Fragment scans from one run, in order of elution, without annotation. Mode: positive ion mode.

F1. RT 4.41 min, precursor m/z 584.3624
# over 33%
89.0493, 103.0753, 117.0902, 121.0881, 133.0879, 147.1481, 151.0997, 182.0641, 233.0730, 239.1712, 259.1655, 288.6911, 301.7082, 303.1290, 348.1242, 362.2682, 401.8368, 459.2754, 469.4728, 481.0514, 545.3451, 573.0831, 580.8465, 581.5508
# 8 to 33%
261.1493, 370.2637, 401.1383, 435.0781

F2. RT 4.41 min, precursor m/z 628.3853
# over 33%
103.0758, 147.1025, 191.1263
# 8 to 33%
87.0450, 104.0785, 113.0568, 117.0925, 133.0861, 161.1172, 173.1005, 177.1114, 188.1100, 192.1328, 200.1362, 223.1518, 237.1682, 239.1365, 265.1591, 273.1931, 283.1807, 295.1758, 297.1889, 345.1952, 389.2127, 407.2527, 471.2724, 626.3320, 626.8705

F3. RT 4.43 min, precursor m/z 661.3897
# over 33%
661.3896
# 8 to 33%
103.0761, 117.0905, 133.0859, 147.1025, 148.1075, 161.1178, 177.1125, 658.9160, 659.4131
# up to 8%
228.1473, 257.1039, 279.1798, 283.1771, 291.1631, 305.1766, 314.1173, 353.2137, 369.2410, 389.1731, 414.1382, 450.0717, 473.2829, 474.3002, 519.3792, 529.3984, 531.6048, 597.3539

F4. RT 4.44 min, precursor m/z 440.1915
# over 33%
232.9966, 409.0212, 440.1937
# 8 to 33%
89.0602, 103.0754, 133.0861, 134.0887, 159.0250, 177.1115, 186.9893, 199.1443, 201.0090, 205.0058, 205.1548, 214.9856, 265.1423, 271.1998, 275.0110, 293.0153, 311.0214, 330.1806, 349.0237, 423.2583, 431.1694, 431.3138, 431.7772, 431.8068, 435.7280

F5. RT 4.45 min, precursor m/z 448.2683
# over 33%
89.0599, 103.0757, 104.0775, 131.0684, 133.0875, 147.1051, 161.1138, 177.1762, 187.1178, 304.1875, 345.8866, 359.8662
# 8 to 33%
175.1001, 182.1557, 188.1127, 193.1183, 203.0551, 227.1194, 238.1281, 239.1184, 257.1381, 323.2033, 336.9786, 347.8860, 392.8132, 404.2053, 419.8387, 440.8536

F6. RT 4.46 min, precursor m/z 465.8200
# over 33%
89.0604, 103.0756, 117.0912, 133.0859, 147.1020, 161.1182, 177.1123, 191.1293, 368.8772
# 8 to 33%
85.0615, 143.1141, 173.0864, 175.1011, 194.1070, 202.1310, 233.0806, 235.1509, 263.1830, 268.1704, 366.8650, 387.6996, 428.8578, 431.4955, 437.9146, 441.2502, 446.8559, 463.2694, 463.9253

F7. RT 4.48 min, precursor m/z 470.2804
# over 33%
470.2803
# 8 to 33%
85.0650, 89.0591, 103.0761, 132.1044, 133.0844, 147.1015, 177.1147, 467.7767
# up to 8%
124.0831, 129.0898, 168.0687, 171.9573, 211.9284, 213.1053, 298.1764, 311.3328, 333.1663, 351.1938, 356.8105, 378.0014, 395.4691, 403.8242, 409.1890, 424.6944, 467.2736, 467.9240, 468.3073

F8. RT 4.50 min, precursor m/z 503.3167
# over 33%
103.0754, 117.0914, 133.0874, 147.0990
# 8 to 33%
99.9757, 131.1035, 146.0969, 152.0595, 161.0081, 161.1219, 162.1330, 177.1122, 178.1290, 231.1380, 233.1807, 246.1353, 265.1677, 290.0742, 316.8481, 359.8730, 372.8087, 374.0432, 377.2202, 380.8584, 383.2287, 434.8398, 469.2503, 495.9553

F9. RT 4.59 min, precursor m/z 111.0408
# over 33%
74.9768, 87.0015, 99.0107

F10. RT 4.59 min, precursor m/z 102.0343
# over 33%
79.0183, 88.0240
# 8 to 33%
90.5250, 97.0278

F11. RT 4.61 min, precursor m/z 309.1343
# over 33%
309.1313
# 8 to 33%
202.1093, 232.1154, 300.9092, 306.1747
# up to 8%
217.8581, 232.0639, 232.8547, 251.8974, 267.9131, 272.8890

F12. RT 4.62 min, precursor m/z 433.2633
# over 33%
433.2579
# 8 to 33%
103.0761, 133.0820, 431.2559
# up to 8%
104.0802, 131.1066, 143.0708, 147.1071, 191.1272, 228.1382, 241.1459, 287.1667, 289.1603, 303.3751, 319.1886, 355.1245, 369.8814, 375.2007, 388.8541, 414.5020, 421.2178, 425.0574, 430.7542

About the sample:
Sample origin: Homo sapiens
MS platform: maXis
Sample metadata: extract: ethanol-water 1:1; material: facial skin swab; clinical group: healthy; method: C18 reverse phase, ESI positive, maXis
Data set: Shiseido skin samples
